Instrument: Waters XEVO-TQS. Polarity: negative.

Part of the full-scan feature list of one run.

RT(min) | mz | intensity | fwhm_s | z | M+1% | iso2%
4.96 | 308.879 | 2.6e6 | 12 | - | - | -
4.96 | 215.840 | 2.5e6 | 18 | - | - | -
4.96 | 309.007 | 2.3e6 | 18 | - | - | -
4.96 | 309.263 | 1.8e6 | 18 | - | - | -
4.96 | 309.135 | 1.8e6 | 14 | - | - | -
4.96 | 134.514 | 1.6e6 | 12 | - | - | -
4.96 | 215.392 | 1.3e6 | 10 | - | - | -
4.96 | 125.869 | 1.2e6 | 14 | - | - | -
5.00 | 230.953 | 3.5e6 | 65 | - | - | -
5.00 | 230.696 | 3.2e6 | 39 | - | - | -
5.00 | 231.145 | 3.1e6 | 41 | - | - | -
5.00 | 231.017 | 2.9e6 | 35 | - | - | -
5.00 | 228.263 | 2.2e6 | 22 | - | - | -
5.00 | 181.261 | 1.7e6 | 12 | - | - | -
5.00 | 132.721 | 1.6e6 | 31 | - | - | -
5.03 | 219.298 | 4.5e6 | 90 | - | - | -
5.03 | 219.362 | 3.9e6 | 49 | - | - | -
5.03 | 231.337 | 2.9e6 | 29 | - | - | -
5.03 | 230.632 | 2.7e6 | 20 | - | - | -
5.03 | 134.834 | 2.2e6 | 37 | - | - | -
5.03 | 290.759 | 2.1e6 | 14 | - | - | -
5.03 | 163.075 | 2.0e6 | 18 | - | - | -
5.03 | 185.232 | 1.9e6 | 18 | - | - | -
5.03 | 227.495 | 1.9e6 | 20 | - | - | -
5.03 | 185.168 | 1.7e6 | 14 | - | - | -
5.03 | 306.958 | 1.7e6 | 16 | - | - | -
5.03 | 215.969 | 1.6e6 | 12 | - | - | -
5.03 | 242.863 | 1.6e6 | 16 | - | - | -
5.03 | 167.045 | 1.5e6 | 12 | - | - | -
5.06 | 269.052 | 1.7e7 | 12 | - | - | -
5.06 | 268.860 | 1.6e7 | 14 | - | - | -
5.06 | 268.988 | 1.5e7 | 20 | - | - | -
5.06 | 269.116 | 1.4e7 | 16 | - | - | -
5.06 | 268.924 | 1.4e7 | 16 | - | - | -
5.06 | 262.457 | 1.4e7 | 14 | - | - | -
5.06 | 268.668 | 1.4e7 | 14 | - | - | -
5.06 | 268.796 | 1.2e7 | 29 | - | - | -
5.06 | 269.244 | 1.2e7 | 18 | - | - | -
5.06 | 269.180 | 1.2e7 | 18 | - | - | -
5.06 | 268.540 | 1.2e7 | 20 | - | - | -
5.06 | 268.604 | 1.1e7 | 22 | - | - | -
5.06 | 269.308 | 8.9e6 | 20 | - | - | -
5.06 | 268.476 | 8.6e6 | 20 | - | - | -
5.06 | 269.372 | 6.5e6 | 29 | - | - | -
5.06 | 312.977 | 5.6e6 | 22 | - | - | -
5.06 | 312.913 | 5.5e6 | 10 | - | - | -
5.06 | 341.022 | 4.7e6 | 22 | - | - | -
5.06 | 312.721 | 4.6e6 | 20 | - | - | -
5.06 | 313.169 | 4.3e6 | 20 | - | - | -
5.06 | 340.894 | 3.6e6 | 29 | - | - | -
5.06 | 234.795 | 2.6e6 | 16 | - | - | -
5.06 | 215.905 | 2.3e6 | 39 | - | - | -
5.06 | 316.499 | 2.0e6 | 20 | - | - | -
5.06 | 263.673 | 1.7e6 | 16 | - | - | -
5.06 | 123.947 | 1.6e6 | 29 | - | - | -
5.10 | 268.732 | 1.0e7 | 29 | - | - | -
5.10 | 218.914 | 7.8e6 | 100 | - | - | -
5.10 | 341.086 | 6.4e6 | 12 | - | - | -
5.10 | 246.705 | 6.1e6 | 20 | - | - | -
5.10 | 340.958 | 5.6e6 | 20 | - | - | -
5.10 | 230.760 | 5.6e6 | 12 | - | - | -
5.10 | 341.214 | 5.4e6 | 14 | - | - | -
5.10 | 341.150 | 5.1e6 | 16 | - | - | -
5.10 | 340.766 | 4.9e6 | 18 | - | - | -
5.10 | 340.830 | 4.8e6 | 16 | - | - | -
5.10 | 341.342 | 4.6e6 | 12 | - | - | -
5.10 | 230.888 | 4.1e6 | 43 | - | - | -
5.10 | 341.278 | 4.0e6 | 16 | - | - | -
5.10 | 340.574 | 3.8e6 | 12 | - | - | -
5.10 | 340.638 | 3.8e6 | 22 | - | - | -
5.10 | 340.702 | 3.8e6 | 27 | - | - | -
5.10 | 196.438 | 3.6e6 | 24 | - | - | -
5.10 | 230.824 | 3.5e6 | 20 | - | - | -
5.10 | 340.510 | 3.2e6 | 16 | - | - | -
5.10 | 231.209 | 2.8e6 | 55 | - | - | -
5.10 | 313.361 | 2.2e6 | 18 | - | - | -
5.10 | 275.263 | 1.9e6 | 10 | - | - | -
5.10 | 182.350 | 1.9e6 | 12 | - | - | -
5.10 | 274.623 | 1.8e6 | 24 | - | - | -
5.10 | 183.759 | 1.7e6 | 24 | - | - | -
5.10 | 179.148 | 1.6e6 | 18 | - | - | -
5.13 | 296.777 | 1.7e7 | 8 | - | - | -
5.13 | 296.970 | 1.5e7 | 10 | - | - | -
5.13 | 296.906 | 1.4e7 | 14 | - | - | -
5.13 | 297.034 | 1.4e7 | 22 | - | - | -
5.13 | 296.841 | 1.3e7 | 10 | - | - | -
5.13 | 297.162 | 1.3e7 | 10 | - | - | -
5.13 | 296.713 | 1.3e7 | 12 | - | - | -
5.13 | 296.649 | 1.2e7 | 10 | - | - | -
5.13 | 297.226 | 1.1e7 | 12 | - | - | -
5.13 | 296.585 | 1.1e7 | 10 | - | - | -
5.13 | 297.290 | 9.7e6 | 8 | - | - | -
5.13 | 296.521 | 9.1e6 | 20 | - | - | -
5.13 | 297.354 | 8.3e6 | 8 | - | - | -
5.13 | 296.457 | 6.2e6 | 16 | - | - | -
5.13 | 312.849 | 3.9e6 | 16 | - | - | -
5.13 | 296.393 | 3.6e6 | 24 | - | - | -
5.13 | 311.184 | 2.1e6 | 67 | - | - | -
5.13 | 230.568 | 2.0e6 | 37 | - | - | -
5.13 | 215.712 | 1.9e6 | 22 | - | - | -
5.13 | 231.273 | 1.8e6 | 37 | - | - | -
5.17 | 297.418 | 3.0e6 | 22 | - | - | -
5.17 | 310.864 | 2.4e6 | 10 | - | - | -
5.17 | 297.482 | 2.2e6 | 22 | - | - | -
5.17 | 311.056 | 2.0e6 | 49 | - | - | -
5.20 | 281.090 | 4.5e6 | 12 | - | - | -
5.20 | 227.751 | 3.1e6 | 69 | - | - | -
5.20 | 133.105 | 2.4e6 | 22 | - | - | -
5.20 | 340.446 | 2.1e6 | 16 | - | - | -
5.20 | 178.572 | 2.0e6 | 22 | - | - | -
5.20 | 339.101 | 1.9e6 | 55 | - | - | -
5.20 | 277.248 | 1.8e6 | 14 | - | - | -
5.20 | 224.549 | 1.7e6 | 22 | - | - | -
5.23 | 146.745 | 1.7e7 | 14 | - | - | -
5.23 | 146.809 | 1.7e7 | 12 | - | - | -
5.23 | 146.937 | 1.4e7 | 20 | - | - | -
5.23 | 147.130 | 1.4e7 | 22 | - | - | -
5.23 | 146.617 | 1.3e7 | 27 | - | - | -
5.23 | 218.786 | 7.8e6 | 90 | - | - | -
5.23 | 147.322 | 7.2e6 | 12 | - | - | -
5.23 | 331.033 | 7.2e6 | 14 | - | - | -
5.23 | 331.161 | 7.1e6 | 29 | - | - | -
5.23 | 330.969 | 6.9e6 | 31 | - | - | -
5.23 | 330.777 | 5.9e6 | 33 | - | - | -
5.23 | 280.898 | 5.7e6 | 18 | - | - | -
5.23 | 330.713 | 5.4e6 | 18 | - | - | -
5.23 | 280.706 | 4.9e6 | 29 | - | - | -
5.23 | 330.585 | 4.2e6 | 14 | - | - | -
5.23 | 280.642 | 4.0e6 | 35 | - | - | -
5.23 | 281.218 | 4.0e6 | 45 | - | - | -
5.23 | 126.957 | 2.9e6 | 61 | - | - | -
5.23 | 276.864 | 2.9e6 | 12 | - | - | -
5.23 | 276.992 | 2.6e6 | 12 | - | - | -
5.23 | 280.514 | 2.6e6 | 24 | - | - | -
5.23 | 212.447 | 2.3e6 | 45 | - | - | -
5.23 | 277.056 | 2.1e6 | 16 | - | - | -
5.27 | 330.649 | 5.4e6 | 18 | - | - | -
5.27 | 331.225 | 4.0e6 | 22 | - | - | -
5.27 | 226.982 | 2.8e6 | 8 | - | - | -
5.27 | 227.623 | 2.5e6 | 31 | - | - | -
5.30 | 62.147 | 9.7e6 | 118 | - | - | -
5.30 | 184.847 | 8.2e6 | 12 | - | - | -
5.30 | 185.040 | 8.0e6 | 18 | - | - | -
5.30 | 184.975 | 7.7e6 | 14 | - | - | -
5.30 | 184.911 | 7.0e6 | 24 | - | - | -
5.30 | 331.097 | 6.5e6 | 24 | - | - | -
5.30 | 330.905 | 6.0e6 | 22 | - | - | -
5.30 | 331.289 | 5.7e6 | 14 | - | - | -
5.30 | 184.719 | 5.5e6 | 27 | - | - | -
5.30 | 330.841 | 5.2e6 | 31 | - | - | -
5.30 | 184.655 | 5.1e6 | 16 | - | - | -
5.30 | 185.104 | 5.1e6 | 43 | - | - | -
5.30 | 283.523 | 4.6e6 | 51 | - | - | -
5.30 | 363.368 | 4.4e6 | 18 | - | - | -
5.30 | 184.527 | 4.3e6 | 29 | - | - | -
5.30 | 331.354 | 4.3e6 | 24 | - | - | -
5.30 | 330.521 | 4.3e6 | 16 | - | - | -
5.30 | 132.721 | 2.3e6 | 8 | - | - | -
5.30 | 133.233 | 1.9e6 | 14 | - | - | -
5.34 | 319.316 | 1.6e7 | 12 | - | - | -
5.34 | 362.856 | 9.4e6 | 12 | - | - | -
5.34 | 319.444 | 9.3e6 | 16 | - | - | -
5.34 | 319.380 | 9.2e6 | 20 | - | - | -
5.34 | 319.508 | 9.2e6 | 8 | - | - | -
5.34 | 362.984 | 8.9e6 | 14 | - | - | -
5.34 | 363.048 | 8.7e6 | 16 | - | - | -
5.34 | 362.919 | 8.3e6 | 20 | - | - | -
5.34 | 319.828 | 8.3e6 | 16 | - | - | -
5.34 | 362.727 | 8.2e6 | 16 | - | - | -
5.34 | 362.663 | 8.2e6 | 14 | - | - | -
5.34 | 363.112 | 7.8e6 | 10 | - | - | -
5.34 | 362.599 | 7.8e6 | 16 | - | - | -
5.34 | 319.892 | 7.5e6 | 14 | - | - | -
5.34 | 320.148 | 7.0e6 | 10 | - | - | -
5.34 | 319.700 | 6.1e6 | 14 | - | - | -
5.34 | 319.956 | 6.0e6 | 16 | - | - | -
5.34 | 363.304 | 5.9e6 | 10 | - | - | -
5.34 | 319.764 | 5.7e6 | 14 | - | - | -
5.34 | 362.535 | 5.7e6 | 10 | - | - | -
5.34 | 320.084 | 5.7e6 | 10 | - | - | -
5.34 | 324.630 | 3.0e6 | 8 | - | - | -
5.37 | 318.548 | 1.7e7 | 12 | - | - | -
5.37 | 318.484 | 1.5e7 | 12 | - | - | -
5.37 | 318.420 | 9.2e6 | 14 | - | - | -
5.37 | 362.791 | 7.8e6 | 12 | - | - | -
5.37 | 363.176 | 7.2e6 | 16 | - | - | -
5.37 | 363.240 | 6.5e6 | 18 | - | - | -
5.37 | 318.356 | 3.8e6 | 18 | - | - | -
5.37 | 325.399 | 2.6e6 | 53 | - | - | -
5.37 | 184.207 | 2.5e6 | 24 | - | - | -
5.37 | 317.011 | 2.2e6 | 14 | - | - | -
5.40 | 377.006 | 3.8e6 | 31 | - | - | -
5.40 | 293.128 | 2.3e6 | 14 | - | - | -
5.40 | 127.149 | 2.3e6 | 45 | - | - | -
5.44 | 346.656 | 6.8e6 | 18 | - | - | -
5.44 | 347.297 | 6.4e6 | 24 | - | - | -
5.44 | 390.515 | 3.6e6 | 24 | - | - | -
5.44 | 346.464 | 3.5e6 | 22 | - | - | -
5.44 | 126.829 | 3.2e6 | 35 | - | - | -
5.44 | 339.165 | 2.3e6 | 31 | - | - | -
